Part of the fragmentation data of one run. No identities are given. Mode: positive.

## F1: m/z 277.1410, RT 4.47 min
MZ: 277.141; intensity: 100 / MZ: 201.054; intensity: 21 / MZ: 223.134; intensity: 18 / MZ: 268.148; intensity: 14 / MZ: 153.024; intensity: 12 / MZ: 173.052; intensity: 12 / MZ: 250.146; intensity: 12 / MZ: 241.152; intensity: 11 / MZ: 167.071; intensity: 10 / MZ: 231.051; intensity: 10 / MZ: 167.025; intensity: 9 / MZ: 173.094; intensity: 9 / MZ: 183.032; intensity: 9 / MZ: 215.061; intensity: 8 / MZ: 251.089; intensity: 8 / MZ: 97.066; intensity: 8 / MZ: 219.045; intensity: 8 / MZ: 247.079; intensity: 8 / MZ: 177.094; intensity: 8 / MZ: 213.103; intensity: 8 / MZ: 220.060; intensity: 8 / MZ: 111.082; intensity: 7 / MZ: 192.039; intensity: 7 / MZ: 202.057; intensity: 7 / MZ: 167.105; intensity: 7 / MZ: 219.066; intensity: 7 / MZ: 269.130; intensity: 6 / MZ: 273.075; intensity: 6

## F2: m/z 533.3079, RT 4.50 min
MZ: 533.313; intensity: 100 / MZ: 531.294; intensity: 81 / MZ: 377.210; intensity: 71 / MZ: 179.069; intensity: 67 / MZ: 517.323; intensity: 52 / MZ: 354.214; intensity: 51 / MZ: 417.278; intensity: 49 / MZ: 235.131; intensity: 47 / MZ: 125.088; intensity: 43 / MZ: 225.102; intensity: 41 / MZ: 361.140; intensity: 41 / MZ: 531.271; intensity: 41 / MZ: 118.088; intensity: 40 / MZ: 259.156; intensity: 40 / MZ: 277.132; intensity: 40 / MZ: 461.252; intensity: 40 / MZ: 144.076; intensity: 39 / MZ: 321.059; intensity: 39 / MZ: 393.223; intensity: 39 / MZ: 275.128; intensity: 37 / MZ: 289.195; intensity: 37 / MZ: 373.198; intensity: 37 / MZ: 417.236; intensity: 37 / MZ: 99.046; intensity: 36 / MZ: 121.065; intensity: 36 / MZ: 222.118; intensity: 36 / MZ: 236.125; intensity: 36 / MZ: 337.103; intensity: 36

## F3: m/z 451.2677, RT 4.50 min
MZ: 449.251; intensity: 100 / MZ: 449.288; intensity: 56 / MZ: 451.268; intensity: 44 / MZ: 147.125; intensity: 39 / MZ: 449.193; intensity: 37 / MZ: 215.139; intensity: 35 / MZ: 211.125; intensity: 33 / MZ: 435.223; intensity: 33 / MZ: 333.197; intensity: 30 / MZ: 315.174; intensity: 29 / MZ: 324.175; intensity: 29 / MZ: 325.198; intensity: 29 / MZ: 407.234; intensity: 29 / MZ: 325.122; intensity: 28 / MZ: 361.242; intensity: 28 / MZ: 249.141; intensity: 27 / MZ: 311.075; intensity: 27 / MZ: 245.086; intensity: 26 / MZ: 246.066; intensity: 26 / MZ: 419.186; intensity: 26 / MZ: 432.287; intensity: 26 / MZ: 210.122; intensity: 25 / MZ: 265.142; intensity: 25 / MZ: 293.208; intensity: 25 / MZ: 332.264; intensity: 25 / MZ: 363.213; intensity: 25 / MZ: 162.059; intensity: 24 / MZ: 209.116; intensity: 24

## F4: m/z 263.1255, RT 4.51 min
MZ: 263.128; intensity: 100 / MZ: 188.064; intensity: 15 / MZ: 245.965; intensity: 13 / MZ: 143.105; intensity: 12 / MZ: 227.165; intensity: 12 / MZ: 241.075; intensity: 12 / MZ: 210.154; intensity: 11 / MZ: 199.102; intensity: 10 / MZ: 177.079; intensity: 10 / MZ: 246.125; intensity: 9 / MZ: 252.107; intensity: 9 / MZ: 207.102; intensity: 9 / MZ: 107.060; intensity: 8 / MZ: 198.120; intensity: 8 / MZ: 176.068; intensity: 8 / MZ: 135.122; intensity: 8 / MZ: 216.084; intensity: 7 / MZ: 223.093; intensity: 6 / MZ: 245.071; intensity: 6

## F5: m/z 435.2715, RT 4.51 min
MZ: 435.271; intensity: 100 / MZ: 433.254; intensity: 11 / MZ: 209.133; intensity: 9 / MZ: 121.039; intensity: 7 / MZ: 257.131; intensity: 7 / MZ: 420.233; intensity: 7 / MZ: 433.220; intensity: 7 / MZ: 381.683; intensity: 7 / MZ: 195.134; intensity: 6 / MZ: 196.104; intensity: 6 / MZ: 239.118; intensity: 6 / MZ: 372.656; intensity: 6 / MZ: 174.060; intensity: 6 / MZ: 187.115; intensity: 6 / MZ: 217.157; intensity: 6 / MZ: 220.105; intensity: 6 / MZ: 249.175; intensity: 6 / MZ: 372.187; intensity: 6 / MZ: 263.095; intensity: 6 / MZ: 296.142; intensity: 6 / MZ: 357.249; intensity: 6 / MZ: 95.061; intensity: 6 / MZ: 157.076; intensity: 6 / MZ: 377.202; intensity: 5 / MZ: 228.130; intensity: 5 / MZ: 305.134; intensity: 5 / MZ: 415.227; intensity: 5 / MZ: 431.501; intensity: 5

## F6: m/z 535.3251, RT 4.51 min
MZ: 535.318; intensity: 100 / MZ: 533.302; intensity: 91 / MZ: 415.228; intensity: 34 / MZ: 330.212; intensity: 26 / MZ: 197.123; intensity: 24 / MZ: 309.163; intensity: 24 / MZ: 143.110; intensity: 24 / MZ: 366.183; intensity: 24 / MZ: 434.222; intensity: 23 / MZ: 517.287; intensity: 22 / MZ: 263.116; intensity: 22 / MZ: 237.078; intensity: 21 / MZ: 275.103; intensity: 21 / MZ: 207.139; intensity: 20 / MZ: 269.134; intensity: 20 / MZ: 293.185; intensity: 20 / MZ: 326.168; intensity: 20 / MZ: 381.142; intensity: 20 / MZ: 505.167; intensity: 20 / MZ: 517.328; intensity: 20 / MZ: 201.045; intensity: 20 / MZ: 319.107; intensity: 20 / MZ: 391.168; intensity: 20 / MZ: 501.338; intensity: 20 / MZ: 107.085; intensity: 19 / MZ: 166.087; intensity: 19 / MZ: 267.070; intensity: 19 / MZ: 308.150; intensity: 19

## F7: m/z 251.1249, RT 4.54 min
MZ: 251.126; intensity: 100 / MZ: 110.008; intensity: 31 / MZ: 235.144; intensity: 25 / MZ: 188.080; intensity: 24 / MZ: 235.165; intensity: 24 / MZ: 152.075; intensity: 23 / MZ: 175.144; intensity: 23 / MZ: 182.069; intensity: 23 / MZ: 206.153; intensity: 23 / MZ: 193.125; intensity: 21 / MZ: 203.058; intensity: 21 / MZ: 133.099; intensity: 20 / MZ: 207.148; intensity: 17 / MZ: 213.042; intensity: 17 / MZ: 233.169; intensity: 17 / MZ: 204.075; intensity: 16 / MZ: 231.139; intensity: 14 / MZ: 191.102; intensity: 13 / MZ: 239.161; intensity: 13 / MZ: 224.138; intensity: 12

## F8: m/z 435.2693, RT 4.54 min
MZ: 435.272; intensity: 100 / MZ: 433.252; intensity: 13 / MZ: 416.238; intensity: 11 / MZ: 347.722; intensity: 10 / MZ: 324.193; intensity: 9 / MZ: 239.084; intensity: 9 / MZ: 267.164; intensity: 9 / MZ: 341.189; intensity: 9 / MZ: 85.100; intensity: 8 / MZ: 133.030; intensity: 8 / MZ: 415.238; intensity: 8 / MZ: 321.052; intensity: 8 / MZ: 233.087; intensity: 7 / MZ: 171.122; intensity: 7 / MZ: 173.076; intensity: 7 / MZ: 239.161; intensity: 7 / MZ: 388.274; intensity: 7 / MZ: 326.679; intensity: 7 / MZ: 361.154; intensity: 7 / MZ: 418.275; intensity: 7 / MZ: 433.377; intensity: 7 / MZ: 227.118; intensity: 6 / MZ: 263.172; intensity: 6 / MZ: 273.098; intensity: 6 / MZ: 225.007; intensity: 6 / MZ: 265.079; intensity: 6 / MZ: 311.079; intensity: 6 / MZ: 417.251; intensity: 6

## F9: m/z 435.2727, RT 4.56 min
MZ: 435.270; intensity: 100 / MZ: 311.187; intensity: 17 / MZ: 211.101; intensity: 14 / MZ: 288.095; intensity: 13 / MZ: 418.160; intensity: 13 / MZ: 433.261; intensity: 13 / MZ: 333.724; intensity: 13 / MZ: 418.273; intensity: 11 / MZ: 275.162; intensity: 11 / MZ: 235.136; intensity: 10 / MZ: 251.111; intensity: 10 / MZ: 432.746; intensity: 10 / MZ: 239.133; intensity: 10 / MZ: 288.152; intensity: 10 / MZ: 213.109; intensity: 10 / MZ: 298.160; intensity: 10 / MZ: 177.107; intensity: 9 / MZ: 195.053; intensity: 9 / MZ: 404.325; intensity: 9 / MZ: 411.117; intensity: 9 / MZ: 168.131; intensity: 9 / MZ: 194.087; intensity: 9 / MZ: 399.225; intensity: 9 / MZ: 219.048; intensity: 9 / MZ: 329.196; intensity: 9 / MZ: 99.043; intensity: 8 / MZ: 173.065; intensity: 8 / MZ: 215.017; intensity: 8

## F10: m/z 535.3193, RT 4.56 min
MZ: 535.326; intensity: 100 / MZ: 533.308; intensity: 63 / MZ: 295.087; intensity: 38 / MZ: 533.232; intensity: 34 / MZ: 533.352; intensity: 33 / MZ: 249.152; intensity: 28 / MZ: 223.066; intensity: 28 / MZ: 516.333; intensity: 26 / MZ: 243.088; intensity: 26 / MZ: 279.089; intensity: 25 / MZ: 104.111; intensity: 24 / MZ: 167.102; intensity: 24 / MZ: 325.244; intensity: 23 / MZ: 223.131; intensity: 23 / MZ: 322.170; intensity: 23 / MZ: 227.137; intensity: 22 / MZ: 245.132; intensity: 22 / MZ: 361.249; intensity: 22 / MZ: 408.295; intensity: 22 / MZ: 111.048; intensity: 21 / MZ: 307.188; intensity: 21 / MZ: 321.209; intensity: 21 / MZ: 329.120; intensity: 21 / MZ: 330.244; intensity: 21 / MZ: 177.017; intensity: 21 / MZ: 183.123; intensity: 21 / MZ: 261.096; intensity: 21 / MZ: 389.236; intensity: 21

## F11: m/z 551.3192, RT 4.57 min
MZ: 551.317; intensity: 100 / MZ: 549.311; intensity: 90 / MZ: 533.302; intensity: 38 / MZ: 395.187; intensity: 37 / MZ: 540.788; intensity: 36 / MZ: 467.655; intensity: 34 / MZ: 241.107; intensity: 31 / MZ: 273.177; intensity: 31 / MZ: 396.142; intensity: 31 / MZ: 535.247; intensity: 31 / MZ: 145.058; intensity: 30 / MZ: 464.285; intensity: 29 / MZ: 548.214; intensity: 29 / MZ: 397.129; intensity: 28 / MZ: 519.279; intensity: 28 / MZ: 162.074; intensity: 27 / MZ: 264.194; intensity: 26 / MZ: 379.246; intensity: 26 / MZ: 396.241; intensity: 26 / MZ: 187.109; intensity: 26 / MZ: 193.128; intensity: 26 / MZ: 213.165; intensity: 26 / MZ: 251.120; intensity: 26 / MZ: 283.134; intensity: 26 / MZ: 531.313; intensity: 26 / MZ: 139.111; intensity: 25 / MZ: 447.244; intensity: 25 / MZ: 527.002; intensity: 25

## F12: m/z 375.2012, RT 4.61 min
MZ: 113.060; intensity: 100 / MZ: 114.064; intensity: 17 / MZ: 183.101; intensity: 12 / MZ: 373.659; intensity: 10 / MZ: 334.099; intensity: 9 / MZ: 165.088; intensity: 9 / MZ: 271.150; intensity: 8 / MZ: 115.065; intensity: 8 / MZ: 187.038; intensity: 7 / MZ: 240.237; intensity: 7 / MZ: 113.006; intensity: 7 / MZ: 295.159; intensity: 7 / MZ: 341.198; intensity: 7 / MZ: 99.057; intensity: 6 / MZ: 173.078; intensity: 6 / MZ: 263.162; intensity: 6 / MZ: 373.144; intensity: 6 / MZ: 240.172; intensity: 6 / MZ: 129.068; intensity: 6 / MZ: 290.117; intensity: 6 / MZ: 293.181; intensity: 5 / MZ: 355.255; intensity: 5 / MZ: 373.177; intensity: 5 / MZ: 373.230; intensity: 5 / MZ: 113.028; intensity: 5 / MZ: 265.182; intensity: 5 / MZ: 355.177; intensity: 5 / MZ: 121.102; intensity: 5

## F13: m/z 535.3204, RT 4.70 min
MZ: 535.319; intensity: 100 / MZ: 533.305; intensity: 87 / MZ: 518.333; intensity: 68 / MZ: 473.301; intensity: 43 / MZ: 225.111; intensity: 42 / MZ: 163.151; intensity: 36 / MZ: 519.333; intensity: 36 / MZ: 127.114; intensity: 33 / MZ: 323.264; intensity: 33 / MZ: 344.217; intensity: 33 / MZ: 375.138; intensity: 33 / MZ: 500.316; intensity: 33 / MZ: 95.084; intensity: 32 / MZ: 173.099; intensity: 32 / MZ: 233.071; intensity: 32 / MZ: 234.127; intensity: 32 / MZ: 516.327; intensity: 32 / MZ: 109.068; intensity: 30 / MZ: 153.039; intensity: 30 / MZ: 177.055; intensity: 29 / MZ: 251.120; intensity: 29 / MZ: 266.139; intensity: 29 / MZ: 433.256; intensity: 29 / MZ: 115.078; intensity: 28 / MZ: 181.089; intensity: 28 / MZ: 199.115; intensity: 28 / MZ: 211.136; intensity: 28 / MZ: 340.171; intensity: 28

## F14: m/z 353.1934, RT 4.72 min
MZ: 353.194; intensity: 100 / MZ: 334.235; intensity: 16 / MZ: 351.213; intensity: 14 / MZ: 121.104; intensity: 13 / MZ: 200.043; intensity: 12 / MZ: 337.207; intensity: 12 / MZ: 227.120; intensity: 12 / MZ: 185.136; intensity: 11 / MZ: 229.162; intensity: 11 / MZ: 351.168; intensity: 11 / MZ: 217.080; intensity: 11 / MZ: 333.144; intensity: 11 / MZ: 204.177; intensity: 11 / MZ: 199.112; intensity: 10 / MZ: 207.130; intensity: 10 / MZ: 168.110; intensity: 9 / MZ: 277.068; intensity: 9 / MZ: 279.153; intensity: 9 / MZ: 149.093; intensity: 9 / MZ: 221.044; intensity: 9 / MZ: 304.127; intensity: 9 / MZ: 111.079; intensity: 9 / MZ: 167.112; intensity: 9 / MZ: 335.176; intensity: 9 / MZ: 336.238; intensity: 9 / MZ: 133.096; intensity: 8 / MZ: 173.141; intensity: 8 / MZ: 213.123; intensity: 8

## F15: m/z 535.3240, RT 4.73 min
MZ: 535.325; intensity: 100 / MZ: 533.311; intensity: 50 / MZ: 291.124; intensity: 30 / MZ: 519.308; intensity: 23 / MZ: 253.144; intensity: 23 / MZ: 393.219; intensity: 22 / MZ: 338.129; intensity: 20 / MZ: 211.170; intensity: 20 / MZ: 413.169; intensity: 20 / MZ: 459.289; intensity: 20 / MZ: 327.167; intensity: 19 / MZ: 378.222; intensity: 19 / MZ: 165.123; intensity: 19 / MZ: 202.096; intensity: 19 / MZ: 322.169; intensity: 18 / MZ: 283.127; intensity: 17 / MZ: 289.185; intensity: 17 / MZ: 318.192; intensity: 17 / MZ: 181.083; intensity: 17 / MZ: 193.196; intensity: 17 / MZ: 263.162; intensity: 17 / MZ: 275.132; intensity: 17 / MZ: 293.170; intensity: 17 / MZ: 319.664; intensity: 17 / MZ: 426.175; intensity: 16 / MZ: 475.282; intensity: 16 / MZ: 177.083; intensity: 16 / MZ: 437.294; intensity: 16

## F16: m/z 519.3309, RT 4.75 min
MZ: 519.326; intensity: 100 / MZ: 517.305; intensity: 48 / MZ: 501.327; intensity: 43 / MZ: 305.139; intensity: 40 / MZ: 473.304; intensity: 40 / MZ: 181.118; intensity: 37 / MZ: 246.146; intensity: 37 / MZ: 344.183; intensity: 37 / MZ: 365.169; intensity: 37 / MZ: 245.172; intensity: 34 / MZ: 308.190; intensity: 34 / MZ: 347.143; intensity: 34 / MZ: 481.314; intensity: 34 / MZ: 223.095; intensity: 33 / MZ: 247.113; intensity: 33 / MZ: 376.184; intensity: 33 / MZ: 495.294; intensity: 33 / MZ: 379.668; intensity: 32 / MZ: 508.271; intensity: 32 / MZ: 121.103; intensity: 31 / MZ: 128.067; intensity: 31 / MZ: 211.069; intensity: 31 / MZ: 246.187; intensity: 31 / MZ: 251.120; intensity: 31 / MZ: 508.307; intensity: 31 / MZ: 181.072; intensity: 30 / MZ: 196.097; intensity: 30 / MZ: 239.130; intensity: 30

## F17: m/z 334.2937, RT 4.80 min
MZ: 334.292; intensity: 100 / MZ: 316.286; intensity: 34 / MZ: 303.135; intensity: 24 / MZ: 226.253; intensity: 21 / MZ: 122.106; intensity: 19 / MZ: 202.128; intensity: 19 / MZ: 223.137; intensity: 18 / MZ: 203.111; intensity: 18 / MZ: 263.246; intensity: 18 / MZ: 231.050; intensity: 17 / MZ: 317.161; intensity: 17 / MZ: 183.074; intensity: 17 / MZ: 313.133; intensity: 17 / MZ: 179.127; intensity: 16 / MZ: 298.281; intensity: 16 / MZ: 109.095; intensity: 15 / MZ: 273.236; intensity: 15 / MZ: 102.057; intensity: 14 / MZ: 235.134; intensity: 14 / MZ: 239.142; intensity: 14 / MZ: 241.009; intensity: 14 / MZ: 270.107; intensity: 14 / MZ: 280.199; intensity: 14 / MZ: 252.125; intensity: 14 / MZ: 299.292; intensity: 14 / MZ: 313.164; intensity: 14 / MZ: 317.195; intensity: 14 / MZ: 300.198; intensity: 13

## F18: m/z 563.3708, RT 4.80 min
MZ: 561.340; intensity: 100 / MZ: 503.309; intensity: 50 / MZ: 561.298; intensity: 45 / MZ: 235.091; intensity: 39 / MZ: 263.130; intensity: 38 / MZ: 259.213; intensity: 37 / MZ: 195.092; intensity: 36 / MZ: 322.133; intensity: 36 / MZ: 365.177; intensity: 36 / MZ: 305.087; intensity: 35 / MZ: 535.355; intensity: 35 / MZ: 543.388; intensity: 35 / MZ: 446.356; intensity: 34 / MZ: 447.283; intensity: 34 / MZ: 490.581; intensity: 34 / MZ: 529.262; intensity: 34 / MZ: 173.088; intensity: 33 / MZ: 337.240; intensity: 33 / MZ: 545.349; intensity: 33 / MZ: 166.099; intensity: 32 / MZ: 173.115; intensity: 32 / MZ: 217.080; intensity: 32 / MZ: 301.041; intensity: 32 / MZ: 509.300; intensity: 32 / MZ: 193.131; intensity: 31 / MZ: 394.225; intensity: 31 / MZ: 543.330; intensity: 31 / MZ: 547.295; intensity: 31

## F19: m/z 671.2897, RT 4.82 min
MZ: 671.287; intensity: 100 / MZ: 316.283; intensity: 20 / MZ: 280.264; intensity: 13 / MZ: 298.268; intensity: 11 / MZ: 669.400; intensity: 10 / MZ: 317.289; intensity: 9 / MZ: 643.767; intensity: 9 / MZ: 193.092; intensity: 9 / MZ: 447.291; intensity: 9 / MZ: 175.149; intensity: 8 / MZ: 267.140; intensity: 8 / MZ: 413.199; intensity: 8 / MZ: 320.178; intensity: 8 / MZ: 668.445; intensity: 8 / MZ: 206.105; intensity: 7 / MZ: 229.105; intensity: 7 / MZ: 175.049; intensity: 7 / MZ: 185.120; intensity: 7 / MZ: 238.148; intensity: 7 / MZ: 265.166; intensity: 7 / MZ: 267.167; intensity: 7 / MZ: 359.359; intensity: 7 / MZ: 91.103; intensity: 7 / MZ: 119.088; intensity: 7 / MZ: 415.225; intensity: 7 / MZ: 461.226; intensity: 7 / MZ: 124.119; intensity: 7 / MZ: 146.052; intensity: 7

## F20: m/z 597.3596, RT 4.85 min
MZ: 597.359; intensity: 100 / MZ: 595.349; intensity: 43 / MZ: 595.302; intensity: 34 / MZ: 183.103; intensity: 20 / MZ: 221.079; intensity: 19 / MZ: 353.228; intensity: 18 / MZ: 119.046; intensity: 17 / MZ: 408.278; intensity: 17 / MZ: 163.108; intensity: 16 / MZ: 251.098; intensity: 16 / MZ: 255.135; intensity: 16 / MZ: 224.141; intensity: 15 / MZ: 283.147; intensity: 15 / MZ: 147.117; intensity: 15 / MZ: 173.130; intensity: 15 / MZ: 328.159; intensity: 15 / MZ: 352.206; intensity: 15 / MZ: 319.216; intensity: 14 / MZ: 359.241; intensity: 14 / MZ: 561.295; intensity: 14 / MZ: 139.017; intensity: 14 / MZ: 149.095; intensity: 14 / MZ: 223.101; intensity: 14 / MZ: 253.182; intensity: 14 / MZ: 316.283; intensity: 14 / MZ: 343.264; intensity: 14 / MZ: 441.184; intensity: 13 / MZ: 495.286; intensity: 13

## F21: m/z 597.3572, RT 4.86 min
MZ: 597.354; intensity: 100 / MZ: 595.343; intensity: 34 / MZ: 313.228; intensity: 25 / MZ: 399.290; intensity: 25 / MZ: 521.247; intensity: 23 / MZ: 229.159; intensity: 23 / MZ: 254.249; intensity: 23 / MZ: 511.324; intensity: 21 / MZ: 143.102; intensity: 20 / MZ: 171.134; intensity: 20 / MZ: 235.124; intensity: 20 / MZ: 339.214; intensity: 20 / MZ: 561.381; intensity: 20 / MZ: 594.328; intensity: 20 / MZ: 139.114; intensity: 19 / MZ: 595.409; intensity: 19 / MZ: 169.085; intensity: 19 / MZ: 217.121; intensity: 19 / MZ: 329.166; intensity: 19 / MZ: 549.020; intensity: 19 / MZ: 595.492; intensity: 19 / MZ: 217.086; intensity: 17 / MZ: 259.187; intensity: 17 / MZ: 398.181; intensity: 17 / MZ: 534.369; intensity: 17 / MZ: 549.799; intensity: 17 / MZ: 175.083; intensity: 17 / MZ: 273.226; intensity: 17

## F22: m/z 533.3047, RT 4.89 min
MZ: 533.308; intensity: 100 / MZ: 531.263; intensity: 59 / MZ: 377.224; intensity: 44 / MZ: 393.217; intensity: 35 / MZ: 316.195; intensity: 34 / MZ: 155.115; intensity: 32 / MZ: 365.656; intensity: 31 / MZ: 494.776; intensity: 31 / MZ: 101.027; intensity: 29 / MZ: 163.108; intensity: 29 / MZ: 249.129; intensity: 29 / MZ: 419.684; intensity: 29 / MZ: 523.710; intensity: 29 / MZ: 107.088; intensity: 28 / MZ: 127.134; intensity: 28 / MZ: 149.132; intensity: 28 / MZ: 371.165; intensity: 28 / MZ: 505.317; intensity: 28 / MZ: 125.119; intensity: 27 / MZ: 299.085; intensity: 26 / MZ: 359.105; intensity: 26 / MZ: 495.352; intensity: 26 / MZ: 174.033; intensity: 25 / MZ: 279.150; intensity: 25 / MZ: 414.243; intensity: 25 / MZ: 418.156; intensity: 25 / MZ: 479.354; intensity: 25 / MZ: 85.065; intensity: 24

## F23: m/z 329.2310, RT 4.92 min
MZ: 329.227; intensity: 100 / MZ: 138.128; intensity: 50 / MZ: 123.149; intensity: 34 / MZ: 309.208; intensity: 34 / MZ: 116.070; intensity: 33 / MZ: 123.119; intensity: 31 / MZ: 294.180; intensity: 29 / MZ: 251.202; intensity: 28 / MZ: 98.982; intensity: 27 / MZ: 148.119; intensity: 27 / MZ: 171.104; intensity: 27 / MZ: 137.101; intensity: 26 / MZ: 215.165; intensity: 26 / MZ: 265.217; intensity: 26 / MZ: 109.101; intensity: 25 / MZ: 179.103; intensity: 24 / MZ: 212.158; intensity: 24 / MZ: 97.063; intensity: 23 / MZ: 113.091; intensity: 22 / MZ: 252.992; intensity: 22 / MZ: 271.193; intensity: 22 / MZ: 284.160; intensity: 22 / MZ: 176.982; intensity: 21 / MZ: 180.995; intensity: 21 / MZ: 295.247; intensity: 21 / MZ: 174.991; intensity: 20 / MZ: 213.152; intensity: 19 / MZ: 286.154; intensity: 19

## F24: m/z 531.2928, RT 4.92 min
MZ: 277.141; intensity: 100 / MZ: 278.146; intensity: 29 / MZ: 529.348; intensity: 16 / MZ: 239.111; intensity: 14 / MZ: 209.049; intensity: 12 / MZ: 223.176; intensity: 12 / MZ: 306.187; intensity: 12 / MZ: 279.127; intensity: 11 / MZ: 280.166; intensity: 11 / MZ: 311.148; intensity: 11 / MZ: 407.216; intensity: 11 / MZ: 516.226; intensity: 11 / MZ: 256.255; intensity: 11 / MZ: 279.152; intensity: 11 / MZ: 403.272; intensity: 11 / MZ: 211.150; intensity: 11 / MZ: 221.130; intensity: 11 / MZ: 379.234; intensity: 11 / MZ: 425.259; intensity: 11 / MZ: 497.873; intensity: 11 / MZ: 353.227; intensity: 10 / MZ: 377.201; intensity: 10 / MZ: 115.080; intensity: 10 / MZ: 163.113; intensity: 10 / MZ: 275.201; intensity: 10 / MZ: 288.091; intensity: 10 / MZ: 445.259; intensity: 10 / MZ: 474.778; intensity: 10

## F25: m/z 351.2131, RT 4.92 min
MZ: 351.209; intensity: 100 / MZ: 113.059; intensity: 25 / MZ: 296.147; intensity: 25 / MZ: 104.034; intensity: 24 / MZ: 144.066; intensity: 24 / MZ: 307.128; intensity: 22 / MZ: 99.045; intensity: 21 / MZ: 341.135; intensity: 21 / MZ: 301.127; intensity: 20 / MZ: 252.087; intensity: 19 / MZ: 117.066; intensity: 18 / MZ: 156.111; intensity: 18 / MZ: 173.128; intensity: 18 / MZ: 165.128; intensity: 17 / MZ: 349.338; intensity: 17 / MZ: 229.123; intensity: 17 / MZ: 245.085; intensity: 17 / MZ: 248.115; intensity: 17 / MZ: 107.086; intensity: 16 / MZ: 293.139; intensity: 16 / MZ: 335.216; intensity: 16 / MZ: 203.074; intensity: 15 / MZ: 292.097; intensity: 15 / MZ: 93.062; intensity: 15 / MZ: 178.028; intensity: 15 / MZ: 183.099; intensity: 15 / MZ: 349.197; intensity: 15 / MZ: 200.999; intensity: 14

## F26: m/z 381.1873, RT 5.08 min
MZ: 381.189; intensity: 100 / MZ: 265.146; intensity: 10 / MZ: 379.243; intensity: 10 / MZ: 194.161; intensity: 10 / MZ: 255.014; intensity: 9 / MZ: 319.195; intensity: 8 / MZ: 361.275; intensity: 8 / MZ: 379.212; intensity: 8 / MZ: 287.159; intensity: 8 / MZ: 157.151; intensity: 8 / MZ: 239.050; intensity: 7 / MZ: 243.159; intensity: 7 / MZ: 261.199; intensity: 7 / MZ: 297.053; intensity: 7 / MZ: 320.267; intensity: 7 / MZ: 222.183; intensity: 7 / MZ: 266.149; intensity: 7 / MZ: 226.089; intensity: 6 / MZ: 307.119; intensity: 6 / MZ: 345.177; intensity: 6 / MZ: 109.068; intensity: 6 / MZ: 303.129; intensity: 6 / MZ: 309.167; intensity: 6 / MZ: 353.198; intensity: 6 / MZ: 363.311; intensity: 6 / MZ: 189.158; intensity: 6 / MZ: 113.061; intensity: 5 / MZ: 135.078; intensity: 5

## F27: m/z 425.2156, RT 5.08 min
MZ: 425.214; intensity: 100 / MZ: 381.203; intensity: 22 / MZ: 163.077; intensity: 21 / MZ: 247.154; intensity: 19 / MZ: 298.122; intensity: 19 / MZ: 309.210; intensity: 19 / MZ: 185.093; intensity: 18 / MZ: 99.043; intensity: 17 / MZ: 269.166; intensity: 17 / MZ: 274.109; intensity: 17 / MZ: 312.217; intensity: 17 / MZ: 171.134; intensity: 16 / MZ: 365.223; intensity: 16 / MZ: 95.078; intensity: 16 / MZ: 211.099; intensity: 16 / MZ: 236.131; intensity: 16 / MZ: 279.084; intensity: 16 / MZ: 147.108; intensity: 15 / MZ: 271.137; intensity: 15 / MZ: 349.272; intensity: 15 / MZ: 405.347; intensity: 15 / MZ: 356.176; intensity: 15 / MZ: 406.219; intensity: 15 / MZ: 376.050; intensity: 14 / MZ: 379.169; intensity: 14 / MZ: 211.133; intensity: 14 / MZ: 251.039; intensity: 14 / MZ: 251.165; intensity: 14

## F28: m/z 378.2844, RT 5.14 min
MZ: 343.245; intensity: 100 / MZ: 111.113; intensity: 45 / MZ: 343.208; intensity: 26 / MZ: 183.018; intensity: 25 / MZ: 110.104; intensity: 25 / MZ: 323.253; intensity: 25 / MZ: 344.242; intensity: 22 / MZ: 201.159; intensity: 21 / MZ: 271.074; intensity: 21 / MZ: 110.074; intensity: 20 / MZ: 366.193; intensity: 19 / MZ: 147.113; intensity: 19 / MZ: 151.085; intensity: 19 / MZ: 228.217; intensity: 19 / MZ: 254.223; intensity: 18 / MZ: 275.066; intensity: 18 / MZ: 187.130; intensity: 17 / MZ: 249.136; intensity: 17 / MZ: 353.186; intensity: 17 / MZ: 153.090; intensity: 16 / MZ: 193.083; intensity: 16 / MZ: 316.178; intensity: 16 / MZ: 207.170; intensity: 16 / MZ: 247.081; intensity: 16 / MZ: 359.200; intensity: 16 / MZ: 336.206; intensity: 15 / MZ: 362.169; intensity: 15 / MZ: 121.091; intensity: 14

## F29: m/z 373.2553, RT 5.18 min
MZ: 268.260; intensity: 100 / MZ: 269.266; intensity: 36 / MZ: 239.163; intensity: 16 / MZ: 373.256; intensity: 13 / MZ: 371.320; intensity: 13 / MZ: 135.109; intensity: 10 / MZ: 254.250; intensity: 10 / MZ: 255.251; intensity: 10 / MZ: 270.277; intensity: 10 / MZ: 353.155; intensity: 9 / MZ: 146.109; intensity: 8 / MZ: 225.110; intensity: 8 / MZ: 159.080; intensity: 8 / MZ: 235.118; intensity: 8 / MZ: 196.108; intensity: 7 / MZ: 364.749; intensity: 7 / MZ: 154.121; intensity: 7 / MZ: 197.127; intensity: 7 / MZ: 353.233; intensity: 7 / MZ: 101.061; intensity: 7 / MZ: 141.096; intensity: 7 / MZ: 151.113; intensity: 7 / MZ: 264.192; intensity: 7 / MZ: 175.156; intensity: 6 / MZ: 213.145; intensity: 6 / MZ: 235.921; intensity: 6 / MZ: 275.197; intensity: 6 / MZ: 297.110; intensity: 6

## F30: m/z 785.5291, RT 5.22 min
MZ: 268.264; intensity: 100 / MZ: 371.327; intensity: 47 / MZ: 372.331; intensity: 35 / MZ: 508.865; intensity: 14 / MZ: 345.808; intensity: 12 / MZ: 371.369; intensity: 12 / MZ: 269.269; intensity: 11 / MZ: 393.306; intensity: 11 / MZ: 394.307; intensity: 11 / MZ: 531.309; intensity: 11 / MZ: 456.300; intensity: 10 / MZ: 553.295; intensity: 10 / MZ: 255.138; intensity: 10 / MZ: 125.097; intensity: 10 / MZ: 208.143; intensity: 9 / MZ: 267.151; intensity: 9 / MZ: 439.212; intensity: 9 / MZ: 680.195; intensity: 9 / MZ: 239.170; intensity: 9 / MZ: 544.286; intensity: 9 / MZ: 304.121; intensity: 8 / MZ: 421.271; intensity: 8 / MZ: 538.263; intensity: 8 / MZ: 249.105; intensity: 8 / MZ: 307.189; intensity: 8 / MZ: 371.269; intensity: 8 / MZ: 287.069; intensity: 8 / MZ: 387.164; intensity: 8

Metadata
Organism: Homo sapiens
MS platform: maXis
This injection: material: skin swab, upper back; clinical group: healthy; method: reverse phase C18, positive ESI, Maxis Impact II; time: Week 8
Title: Lululemon clothes study
